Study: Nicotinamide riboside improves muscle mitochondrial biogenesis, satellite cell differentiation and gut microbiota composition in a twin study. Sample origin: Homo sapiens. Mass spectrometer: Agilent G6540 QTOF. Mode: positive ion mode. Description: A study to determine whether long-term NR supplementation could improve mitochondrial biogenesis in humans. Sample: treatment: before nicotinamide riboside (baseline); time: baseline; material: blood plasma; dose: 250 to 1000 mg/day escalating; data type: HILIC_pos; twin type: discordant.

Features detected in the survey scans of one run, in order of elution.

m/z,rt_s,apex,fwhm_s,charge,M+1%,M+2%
104.958,571,4.4e2,7,-,-,-
322.283,572,4.7e2,6,-,-,-
584.470,572,4.3e2,5,-,-,-
600.474,572,5.8e2,17,-,-,-
393.287,572,5.7e2,4,-,-,-
314.344,572,4.5e2,15,-,-,-
438.805,572,4.4e2,4,-,-,-
122.054,572,4.1e2,8,-,-,-
336.319,572,4.0e2,9,-,-,-
540.442,573,5.7e2,10,-,-,-
386.864,573,4.1e2,16,-,-,-
548.293,573,3.9e2,6,-,-,-
401.873,574,7.1e2,15,-,-,-
168.016,574,6.4e2,19,-,-,-
571.457,574,4.7e2,9,-,-,-
245.916,574,4.5e2,9,-,-,-
622.029,574,5.7e2,9,-,-,-
284.332,575,4.3e2,10,-,-,-
120.981,575,4.0e2,7,-,-,-
145.075,575,3.9e2,6,-,-,-
103.050,575,3.8e2,16,-,-,-
208.134,575,7.9e2,6,-,-,-
662.499,575,6.6e2,6,-,-,-
316.321,576,5.8e2,24,-,-,-
281.196,576,4.5e2,6,-,-,-
64.927,576,4.3e2,17,-,-,-
384.401,577,5.4e2,3,-,-,-
126.990,577,3.6e2,10,-,-,-
416.213,577,6.0e2,45,-,-,-
300.203,577,5.6e2,12,-,-,-
374.362,577,5.2e2,11,-,-,-
276.197,578,6.3e2,6,-,-,-
227.173,578,5.1e2,4,-,-,-
197.129,578,4.8e2,8,-,-,-
334.846,578,4.8e2,5,-,-,-
396.334,578,4.3e2,6,-,-,-
141.065,578,4.1e2,6,-,-,-
336.325,578,4.0e2,9,-,-,-
170.127,578,3.6e2,8,-,-,-
157.133,578,4.5e2,7,-,-,-
104.070,578,4.1e2,6,-,-,-
272.260,578,4.1e2,12,-,-,-
393.292,578,4.0e2,5,-,-,-
155.082,578,4.0e2,17,-,-,-
300.289,579,7.6e2,5,-,-,-
516.388,579,6.2e2,34,-,-,-
512.416,579,5.2e2,43,-,-,-
395.358,579,3.9e2,7,-,-,-
193.974,580,4.9e2,10,-,-,-
210.161,580,4.9e2,4,-,-,-
196.155,580,4.6e2,10,-,-,-
556.443,580,6.1e2,2,-,-,-
548.492,580,5.4e2,14,-,-,-
360.847,580,5.0e2,7,-,-,-
298.877,580,4.1e2,6,-,-,-
284.330,581,4.1e2,11,-,-,-
182.137,581,3.7e2,13,-,-,-
380.339,582,5.3e2,8,-,-,-
538.535,582,5.0e2,5,-,-,-
272.230,582,4.0e2,6,-,-,-
422.337,582,3.6e2,6,-,-,-
340.349,582,4.6e2,7,-,-,-
125.070,582,4.4e2,5,-,-,-
226.158,583,4.4e2,11,-,-,-
787.602,583,4.3e2,4,-,-,-
393.289,583,3.7e2,7,-,-,-
430.388,583,3.6e2,9,-,-,-
211.088,584,4.3e2,6,-,-,-
496.417,584,4.2e2,18,-,-,-
402.357,584,4.1e2,4,-,-,-
312.325,584,4.0e2,9,-,-,-
708.507,585,7.6e2,42,-,-,-
302.305,585,6.4e2,18,-,-,-
600.474,585,6.2e2,48,-,-,-
754.619,585,6.1e2,31,-,-,-
662.503,585,6.0e2,17,-,-,-
188.916,585,4.7e2,13,-,-,-
110.008,585,4.7e2,9,-,-,-
427.887,585,4.5e2,9,-,-,-
325.198,585,5.4e2,7,-,-,-
135.045,586,4.2e2,6,-,-,-
252.191,586,3.7e2,7,-,-,-
135.066,586,5.1e2,14,-,-,-
157.170,586,5.0e2,24,-,-,-
483.410,586,4.3e2,13,-,-,-
413.265,587,4.8e2,11,-,-,-
245.915,587,3.8e2,4,-,-,-
755.623,587,3.7e2,10,-,-,-
199.131,588,8.0e2,15,-,-,-
276.196,588,7.2e2,12,-,-,-
284.295,588,6.5e2,7,-,-,-
605.387,588,6.5e2,23,-,-,-
572.445,588,6.0e2,20,-,-,-
435.318,588,5.9e2,2,-,-,-
424.363,588,5.7e2,10,-,-,-
615.487,588,3.7e2,5,-,-,-
322.284,588,4.4e2,13,-,-,-
110.009,589,5.7e2,9,-,-,-
314.342,589,5.3e2,39,-,-,-
256.172,589,4.1e2,6,-,-,-
310.229,589,6.1e2,6,-,-,-
614.482,589,4.6e2,5,-,-,-
115.087,589,4.2e2,7,-,-,-
203.058,590,7.6e2,9,-,-,-
212.145,590,6.0e2,7,-,-,-
754.623,590,5.3e2,4,-,-,-
161.184,590,4.6e2,9,-,-,-
352.308,590,4.3e2,6,-,-,-
380.930,590,3.9e2,7,-,-,-
548.285,590,3.7e2,7,-,-,-
209.138,591,6.5e2,6,-,-,-
384.351,591,6.2e2,5,-,-,-
310.233,591,4.7e2,9,-,-,-
256.176,591,6.1e2,10,-,-,-
586.462,591,5.5e2,77,-,-,-
120.982,591,4.6e2,5,-,-,-
323.932,591,4.6e2,21,-,-,-
101.059,591,4.3e2,6,-,-,-
114.091,591,3.8e2,9,-,-,-
104.958,591,3.7e2,5,-,-,-
230.890,592,7.6e2,13,-,-,-
127.086,592,4.4e2,14,-,-,-
538.540,592,4.2e2,10,-,-,-
364.338,592,3.9e2,12,-,-,-
153.102,593,4.3e2,4,-,-,-
425.365,593,4.7e2,6,-,-,-
709.513,593,4.2e2,6,-,-,-
548.493,593,4.0e2,22,-,-,-
213.147,593,4.0e2,7,-,-,-
787.596,593,3.7e2,7,-,-,-
430.382,593,3.6e2,6,-,-,-
185.127,594,4.1e2,4,-,-,-
238.174,594,4.9e2,3,-,-,-
375.874,594,3.9e2,6,-,-,-
122.055,594,3.6e2,8,-,-,-
244.191,595,7.6e2,9,-,-,-
336.323,595,6.9e2,11,-,-,-
104.071,595,4.9e2,8,-,-,-
384.345,596,5.8e2,21,-,-,-
300.290,596,5.6e2,31,-,-,-
168.014,596,4.7e2,10,-,-,-
196.152,596,4.0e2,15,-,-,-
220.132,596,3.9e2,9,-,-,-
197.129,596,3.9e2,8,-,-,-
385.901,596,3.7e2,9,-,-,-
340.347,596,3.7e2,6,-,-,-
526.430,596,7.3e2,32,-,-,-
219.046,596,4.6e2,11,-,-,-
105.042,596,4.2e2,10,-,-,-
145.106,596,4.0e2,5,-,-,-
97.969,596,3.8e2,6,-,-,-
334.849,597,6.1e2,27,-,-,-
538.537,597,5.6e2,15,-,-,-
272.257,597,5.3e2,13,-,-,-
284.329,597,4.5e2,12,-,-,-
226.159,597,6.2e2,12,-,-,-
300.206,597,4.2e2,3,-,-,-
310.226,598,5.6e2,2,-,-,-
408.366,598,4.7e2,9,-,-,-
252.188,599,5.0e2,10,-,-,-
284.294,599,4.6e2,3,-,-,-
350.327,599,4.0e2,5,-,-,-
141.066,599,4.4e2,4,-,-,-
402.357,599,3.8e2,6,-,-,-
209.137,600,7.4e2,8,-,-,-
496.420,600,5.0e2,9,-,-,-
152.947,600,4.6e2,13,-,-,-
384.295,600,4.6e2,16,-,-,-
155.117,600,4.3e2,3,-,-,-
325.203,600,4.1e2,12,-,-,-
168.016,600,3.7e2,14,-,-,-
166.121,600,5.1e2,23,-,-,-
663.499,600,4.9e2,6,-,-,-
359.371,600,4.4e2,35,-,-,-
393.294,600,4.0e2,9,-,-,-
283.174,600,3.9e2,5,-,-,-
152.100,600,3.8e2,10,-,-,-
425.360,600,3.8e2,8,-,-,-
104.958,600,3.7e2,4,-,-,-
142.097,601,7.5e2,10,-,-,-
256.174,601,7.3e2,6,-,-,-
336.325,601,5.9e2,3,-,-,-
212.143,601,4.5e2,5,-,-,-
340.231,601,4.2e2,7,-,-,-
380.335,601,4.0e2,27,-,-,-
388.254,601,4.0e2,6,-,-,-
125.070,601,3.9e2,4,-,-,-
227.173,602,6.0e2,18,-,-,-
111.091,602,4.2e2,10,-,-,-
101.059,602,4.0e2,10,-,-,-
218.140,602,4.7e2,6,-,-,-
339.909,602,3.8e2,4,-,-,-
310.311,603,5.7e2,30,-,-,-
416.213,604,5.8e2,10,-,-,-
195.186,604,5.4e2,5,-,-,-
374.363,604,5.3e2,12,-,-,-
172.956,604,5.3e2,15,-,-,-
464.801,604,5.2e2,7,-,-,-
322.289,604,4.5e2,7,-,-,-
540.450,604,3.9e2,6,-,-,-
